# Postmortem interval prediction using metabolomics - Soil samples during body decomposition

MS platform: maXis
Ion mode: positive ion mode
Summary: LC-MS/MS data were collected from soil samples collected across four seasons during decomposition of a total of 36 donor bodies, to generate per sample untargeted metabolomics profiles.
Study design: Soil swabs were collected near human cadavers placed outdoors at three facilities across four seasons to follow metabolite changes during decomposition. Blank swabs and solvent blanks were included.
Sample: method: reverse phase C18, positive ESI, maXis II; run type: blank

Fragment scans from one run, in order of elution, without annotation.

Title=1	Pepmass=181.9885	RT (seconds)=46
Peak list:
84.9627 = 0.046; 95.9752 = 0.131; 96.9628 = 0.056; 97.9611 = 0.164; 99.9472 = 0.058
113.9667 = 0.086; 131.9711 = 0.086; 140.9112 = 0.049; 140.9510 = 0.114; 141.9539 = 0.101
152.9498 = 0.054; 158.9724 = 0.053; 159.9303 = 0.099; 159.9683 = 1.000; 175.9834 = 0.111
176.9615 = 0.047; 177.9555 = 0.160; 177.9796 = 0.452
//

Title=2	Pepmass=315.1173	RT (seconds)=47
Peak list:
105.0378 = 0.109; 149.0576 = 1.000; 150.0645 = 0.141; 151.0484 = 0.039; 313.2004 = 0.037
//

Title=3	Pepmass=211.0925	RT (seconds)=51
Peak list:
105.0006 = 0.053; 105.0328 = 0.251; 149.0104 = 0.064; 149.0587 = 1.000; 150.0434 = 0.031
150.0659 = 0.099; 153.0861 = 0.043; 186.0325 = 0.031
//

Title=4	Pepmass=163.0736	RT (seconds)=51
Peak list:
105.0299 = 0.482; 163.0755 = 1.000
//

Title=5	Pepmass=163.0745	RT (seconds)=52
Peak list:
105.0320 = 0.367; 122.0163 = 0.028; 163.0723 = 1.000
//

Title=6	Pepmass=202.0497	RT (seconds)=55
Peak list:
182.0514 = 0.155; 183.1143 = 0.190; 192.0223 = 0.137; 202.0498 = 1.000
//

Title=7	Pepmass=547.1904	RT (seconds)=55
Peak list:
233.0782 = 0.126; 337.0086 = 0.045; 337.1036 = 1.000; 338.1055 = 0.234
//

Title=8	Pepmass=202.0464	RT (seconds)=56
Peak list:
87.0282 = 0.168; 103.0756 = 0.203; 123.1111 = 0.098; 171.0047 = 0.203; 202.0502 = 1.000
//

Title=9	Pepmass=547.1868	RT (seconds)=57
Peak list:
233.0774 = 0.195; 337.1032 = 1.000; 338.1096 = 0.192; 339.1120 = 0.057
//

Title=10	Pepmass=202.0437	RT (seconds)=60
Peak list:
167.1032 = 0.100; 180.9444 = 0.073; 183.1050 = 0.040; 188.1274 = 0.121; 189.0148 = 0.065
202.0467 = 1.000
//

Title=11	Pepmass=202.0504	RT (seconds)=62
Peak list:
146.1269 = 0.187; 169.9694 = 0.216; 176.9829 = 0.067; 202.0476 = 1.000
//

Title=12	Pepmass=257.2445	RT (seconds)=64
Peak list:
105.0335 = 0.113; 163.0328 = 0.212; 163.0738 = 0.099; 164.1250 = 0.036; 197.0212 = 0.121
224.1054 = 0.047; 237.0694 = 0.176; 247.0730 = 0.041; 257.2446 = 1.000
//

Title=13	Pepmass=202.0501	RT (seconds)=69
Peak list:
109.1056 = 1.000; 137.1005 = 0.545; 184.1621 = 0.909
//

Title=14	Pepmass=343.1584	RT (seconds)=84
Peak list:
105.0336 = 0.235; 147.1171 = 0.045; 163.0752 = 1.000; 164.0792 = 0.163; 297.1419 = 0.041
320.7874 = 0.030; 326.0089 = 0.050
//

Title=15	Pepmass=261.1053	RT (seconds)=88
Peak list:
160.9835 = 0.967; 187.1512 = 0.750; 213.9769 = 0.817; 234.0662 = 0.550; 257.9521 = 1.000
//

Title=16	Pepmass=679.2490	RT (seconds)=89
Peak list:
337.1035 = 0.553; 338.1007 = 0.096; 365.0417 = 0.042; 365.1317 = 1.000; 366.1418 = 0.240
//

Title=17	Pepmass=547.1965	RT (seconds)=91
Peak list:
233.0768 = 0.111; 337.1026 = 1.000; 338.1044 = 0.201; 339.1027 = 0.043
//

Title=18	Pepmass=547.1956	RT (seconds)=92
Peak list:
233.0767 = 0.131; 234.0863 = 0.038; 337.1044 = 1.000; 338.1081 = 0.224; 339.1047 = 0.036
//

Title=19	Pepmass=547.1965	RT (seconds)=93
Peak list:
233.0747 = 0.129; 337.1015 = 1.000; 338.1068 = 0.218; 339.1067 = 0.032
//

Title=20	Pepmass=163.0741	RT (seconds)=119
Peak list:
105.0336 = 0.166; 163.0722 = 1.000
//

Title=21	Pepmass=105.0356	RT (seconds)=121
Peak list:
105.0361 = 1.000; 105.4626 = 0.046
//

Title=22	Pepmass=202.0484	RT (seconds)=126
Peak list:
85.1037 = 0.146; 97.0733 = 0.288; 135.1164 = 0.205; 202.0445 = 1.000
//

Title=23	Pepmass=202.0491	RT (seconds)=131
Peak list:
109.0992 = 0.100; 141.9890 = 0.033; 158.9770 = 0.052; 190.0123 = 0.025; 202.0495 = 1.000
//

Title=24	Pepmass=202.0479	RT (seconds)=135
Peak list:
87.0266 = 0.108; 136.9333 = 0.073; 202.0501 = 1.000
//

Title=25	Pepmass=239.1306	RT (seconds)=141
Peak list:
81.0645 = 0.180; 99.0630 = 0.202; 117.0712 = 0.205; 117.0982 = 0.104; 123.0287 = 0.135
149.0579 = 0.177; 163.0531 = 0.187; 163.0772 = 1.000; 168.0785 = 0.171; 175.1143 = 0.162
191.0430 = 0.232; 199.0698 = 0.150; 221.2182 = 0.174; 223.1435 = 0.122
//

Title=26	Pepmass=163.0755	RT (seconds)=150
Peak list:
91.0492 = 0.083; 105.0081 = 0.155; 105.0334 = 0.265; 106.0349 = 0.087; 112.9587 = 0.122
145.0991 = 0.048; 163.0727 = 1.000
//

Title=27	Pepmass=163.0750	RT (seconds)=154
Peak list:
105.0276 = 0.697; 106.0302 = 0.155; 163.0759 = 1.000
//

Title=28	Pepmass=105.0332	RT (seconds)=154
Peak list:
104.9435 = 0.110; 105.0347 = 1.000; 105.5041 = 0.038
//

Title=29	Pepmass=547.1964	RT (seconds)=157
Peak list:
233.0742 = 0.105; 337.1036 = 1.000; 338.1063 = 0.183; 339.1137 = 0.033
//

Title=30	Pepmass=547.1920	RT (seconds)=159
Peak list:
233.0758 = 0.137; 234.0740 = 0.038; 337.1034 = 1.000; 338.1075 = 0.249; 339.1036 = 0.047
//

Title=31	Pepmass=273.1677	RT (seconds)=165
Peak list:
107.0330 = 0.102; 168.9651 = 0.093; 203.0674 = 0.106; 218.2043 = 0.078; 234.2220 = 0.059
236.0654 = 0.078; 249.0429 = 0.070; 271.1540 = 0.218; 273.1692 = 1.000
//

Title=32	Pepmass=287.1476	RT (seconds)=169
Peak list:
90.9681 = 0.410; 191.1188 = 0.554; 213.1111 = 0.301; 215.1235 = 1.000; 215.1385 = 0.867
217.0626 = 0.349; 223.2089 = 0.410; 227.9877 = 0.904; 229.0806 = 0.458; 271.1495 = 0.458
285.2739 = 0.759
//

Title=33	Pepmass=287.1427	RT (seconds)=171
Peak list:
171.0130 = 0.207; 215.0224 = 0.183; 215.1095 = 0.138; 265.0664 = 0.105; 276.9773 = 0.180
287.1470 = 1.000
//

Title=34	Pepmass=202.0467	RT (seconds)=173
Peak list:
85.1034 = 0.090; 202.0472 = 1.000
//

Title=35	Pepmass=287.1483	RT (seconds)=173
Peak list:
113.0555 = 0.747; 165.0898 = 0.440; 215.1188 = 0.613; 215.1382 = 0.880; 244.9195 = 0.653
247.0533 = 0.440; 253.2299 = 0.520; 263.0251 = 0.547; 271.1515 = 0.533; 272.1956 = 0.360
285.2800 = 1.000
//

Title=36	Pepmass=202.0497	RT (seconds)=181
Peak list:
115.9168 = 0.063; 154.1252 = 0.111; 167.1086 = 0.149; 202.0500 = 1.000
//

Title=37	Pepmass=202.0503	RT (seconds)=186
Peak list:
87.0338 = 0.082; 185.1082 = 0.067; 185.1305 = 0.120; 202.0500 = 1.000
//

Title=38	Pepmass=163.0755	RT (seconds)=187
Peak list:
105.0311 = 1.000; 113.9610 = 0.383; 139.0120 = 0.173
//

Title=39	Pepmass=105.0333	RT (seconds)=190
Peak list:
88.8524 = 0.155; 105.0346 = 1.000
//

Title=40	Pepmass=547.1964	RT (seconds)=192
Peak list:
233.0802 = 0.112; 337.1025 = 1.000; 338.1058 = 0.181; 339.1093 = 0.053
//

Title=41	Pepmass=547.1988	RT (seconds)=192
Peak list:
233.0788 = 0.116; 337.1019 = 1.000; 338.0546 = 0.039; 338.1065 = 0.241; 339.1156 = 0.043
//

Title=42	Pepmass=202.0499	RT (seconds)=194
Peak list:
107.0791 = 0.040; 166.1318 = 0.184; 169.9490 = 0.089; 170.0957 = 0.055; 171.9905 = 0.061
187.0754 = 0.046; 202.0493 = 1.000
//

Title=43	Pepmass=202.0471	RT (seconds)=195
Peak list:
165.1278 = 0.078; 183.1378 = 0.154; 184.1015 = 0.098; 202.0474 = 1.000
//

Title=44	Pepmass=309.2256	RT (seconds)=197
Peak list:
115.0750 = 0.076; 116.9680 = 0.229; 117.0895 = 1.000; 163.1151 = 0.208; 175.0946 = 0.147
175.1297 = 0.407; 181.0718 = 0.235; 207.1326 = 0.159; 261.0631 = 0.159; 267.0490 = 0.092
291.2197 = 0.144; 304.1678 = 0.116; 307.1515 = 0.159
//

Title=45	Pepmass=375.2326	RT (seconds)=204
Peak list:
149.0633 = 0.088; 165.0563 = 0.051; 201.0862 = 0.066; 247.0124 = 0.035; 258.1831 = 0.045
267.0589 = 0.050; 295.0951 = 0.057; 313.2040 = 0.053; 317.2020 = 0.045; 373.2136 = 0.046
375.2355 = 1.000
//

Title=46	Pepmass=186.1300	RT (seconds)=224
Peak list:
105.0378 = 0.122; 106.0426 = 0.104; 107.0553 = 0.149; 120.0475 = 0.106; 145.1015 = 0.146
163.1139 = 0.387; 181.1215 = 0.113; 182.1338 = 0.067; 186.1299 = 1.000
//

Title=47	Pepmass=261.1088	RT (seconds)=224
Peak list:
239.1104 = 0.060; 261.1062 = 1.000
//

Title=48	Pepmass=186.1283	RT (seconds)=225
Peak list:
97.0476 = 0.113; 114.0236 = 0.075; 123.0824 = 0.110; 127.0960 = 0.086; 145.1104 = 0.120
162.0337 = 0.063; 163.0571 = 0.118; 163.0821 = 0.108; 163.1147 = 0.258; 164.1193 = 0.093
169.0780 = 0.075; 180.8013 = 0.088; 181.1290 = 0.319; 182.1284 = 0.141; 186.1252 = 1.000
//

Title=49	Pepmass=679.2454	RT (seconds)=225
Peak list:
337.1018 = 0.492; 338.1078 = 0.102; 365.1331 = 1.000; 366.1352 = 0.263; 367.1262 = 0.033
//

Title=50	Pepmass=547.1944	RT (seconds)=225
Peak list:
233.0765 = 0.122; 337.1032 = 1.000; 338.1045 = 0.150
//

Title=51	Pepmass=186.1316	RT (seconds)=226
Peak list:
88.8625 = 0.091; 107.0533 = 0.054; 123.0819 = 0.068; 125.0495 = 0.070; 127.0903 = 0.088
143.9170 = 0.059; 144.0011 = 0.064; 145.1010 = 0.049; 157.0426 = 0.053; 163.1147 = 0.547
169.1274 = 0.064; 180.9900 = 0.076; 181.1241 = 0.191; 186.1278 = 1.000
//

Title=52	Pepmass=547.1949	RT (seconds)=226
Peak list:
233.0798 = 0.134; 234.0773 = 0.035; 337.1019 = 1.000; 338.1079 = 0.241; 339.0890 = 0.042
339.1168 = 0.043
//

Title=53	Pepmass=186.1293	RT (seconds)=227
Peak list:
105.0342 = 0.085; 123.0800 = 0.121; 127.0889 = 0.090; 145.1000 = 0.118; 146.1016 = 0.114
147.0689 = 0.092; 149.1367 = 0.142; 163.1151 = 0.600; 164.1121 = 0.168; 168.0826 = 0.092
169.0703 = 0.152; 169.9810 = 0.145; 181.0302 = 0.121; 181.1308 = 0.166; 182.1235 = 0.121
186.1261 = 1.000
//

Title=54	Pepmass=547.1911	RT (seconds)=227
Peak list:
233.0486 = 0.075; 233.0781 = 0.196; 337.1039 = 1.000; 338.1106 = 0.271; 339.1084 = 0.068
//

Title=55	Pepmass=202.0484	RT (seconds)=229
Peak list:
156.9857 = 0.121; 183.0867 = 0.190; 202.0447 = 1.000
//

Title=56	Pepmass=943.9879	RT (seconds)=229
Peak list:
233.0685 = 0.048; 233.0777 = 0.062; 261.1195 = 0.060; 316.0433 = 0.053; 521.1418 = 0.052
535.1351 = 0.046; 542.0137 = 0.061; 565.9713 = 0.042; 622.8997 = 0.040; 627.8876 = 0.051
628.0099 = 0.038; 667.1285 = 0.049; 685.1306 = 0.044; 790.9622 = 0.053; 901.9435 = 0.046
902.0273 = 0.047; 941.0270 = 0.048; 943.9865 = 1.000
//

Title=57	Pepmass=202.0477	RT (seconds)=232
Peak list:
105.0273 = 0.121; 202.0502 = 1.000
//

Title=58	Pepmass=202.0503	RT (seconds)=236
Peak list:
95.0120 = 0.185; 125.0596 = 0.074; 178.9279 = 0.136; 183.0983 = 0.120; 198.0935 = 0.079
200.1074 = 0.155; 202.0489 = 1.000
//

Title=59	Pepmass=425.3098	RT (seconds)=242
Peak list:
117.0938 = 1.000; 175.1325 = 0.606; 180.9875 = 0.143; 193.1343 = 0.120; 197.0177 = 0.104
215.1694 = 0.110; 219.0078 = 0.110; 233.1810 = 0.233; 234.1620 = 0.108; 236.9994 = 0.135
251.1863 = 0.314; 275.1363 = 0.145; 309.1654 = 0.108; 309.1884 = 0.125; 309.2276 = 0.161
366.1050 = 0.173; 367.2635 = 0.125; 423.1631 = 0.106
//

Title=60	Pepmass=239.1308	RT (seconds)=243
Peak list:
80.9515 = 0.208; 114.1417 = 0.298; 118.0023 = 0.211; 137.1198 = 0.176; 160.9850 = 0.154
163.0751 = 1.000; 164.0698 = 0.050; 170.1253 = 0.176; 196.0769 = 0.197; 196.9782 = 0.125
217.0715 = 0.133; 223.1320 = 0.129
//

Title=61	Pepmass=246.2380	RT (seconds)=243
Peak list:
175.0494 = 0.127; 211.2009 = 0.098; 222.0678 = 0.125; 228.1631 = 0.105; 228.2320 = 0.181
229.1830 = 0.042; 230.1259 = 0.157; 246.2391 = 1.000
//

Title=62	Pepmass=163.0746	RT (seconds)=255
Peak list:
105.0325 = 0.231; 163.0766 = 1.000
//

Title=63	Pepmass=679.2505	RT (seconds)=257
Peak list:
337.1048 = 0.637; 338.1046 = 0.098; 365.0581 = 0.059; 365.1355 = 1.000; 366.1393 = 0.260
367.1451 = 0.033
//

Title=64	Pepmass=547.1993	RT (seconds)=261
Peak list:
233.0807 = 0.182; 337.1036 = 1.000; 338.1031 = 0.139
//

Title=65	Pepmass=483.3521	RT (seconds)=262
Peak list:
115.0793 = 0.237; 117.0568 = 0.414; 117.0872 = 1.000; 158.1065 = 0.247; 171.0743 = 0.176
173.1225 = 0.132; 175.1353 = 0.793; 176.1257 = 0.197; 233.1252 = 0.142; 233.1738 = 0.678
263.0555 = 0.139; 291.2071 = 0.488; 309.7159 = 0.153; 338.0766 = 0.163; 365.1507 = 0.122
367.2800 = 0.349; 370.6913 = 0.112; 425.2933 = 0.112
//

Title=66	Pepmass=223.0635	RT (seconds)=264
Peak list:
207.0188 = 0.180; 207.0321 = 0.201; 207.0588 = 0.123; 207.1286 = 0.140; 209.0104 = 0.080
223.0628 = 1.000
//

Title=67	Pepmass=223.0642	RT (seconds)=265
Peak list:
81.9641 = 0.697; 109.1017 = 1.000; 178.0092 = 0.803; 188.1221 = 0.894; 200.9604 = 0.561
203.0019 = 0.455; 215.0273 = 0.652
//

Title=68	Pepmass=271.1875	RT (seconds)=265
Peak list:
102.9603 = 0.083; 105.0418 = 0.065; 188.0855 = 0.102; 204.0970 = 0.055; 231.0985 = 0.083
253.1400 = 0.052; 253.2050 = 0.070; 256.1367 = 0.076; 271.1880 = 1.000
//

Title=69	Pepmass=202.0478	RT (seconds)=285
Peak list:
171.1075 = 0.100; 182.0346 = 0.037; 202.0479 = 1.000
//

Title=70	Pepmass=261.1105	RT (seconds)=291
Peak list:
183.0862 = 0.071; 261.1084 = 1.000
//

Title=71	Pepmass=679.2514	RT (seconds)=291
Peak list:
337.1042 = 0.621; 338.1068 = 0.136; 365.1364 = 1.000; 366.1404 = 0.232
//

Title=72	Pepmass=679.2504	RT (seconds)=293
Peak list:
337.1038 = 0.458; 338.1082 = 0.054; 365.1358 = 1.000; 366.1419 = 0.194; 367.1463 = 0.037
//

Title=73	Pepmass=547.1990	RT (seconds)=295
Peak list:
233.0786 = 0.112; 337.1047 = 1.000; 338.1056 = 0.209; 339.1097 = 0.037
//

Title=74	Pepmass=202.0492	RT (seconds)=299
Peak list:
201.9948 = 0.096; 202.0450 = 1.000; 202.5003 = 0.041
//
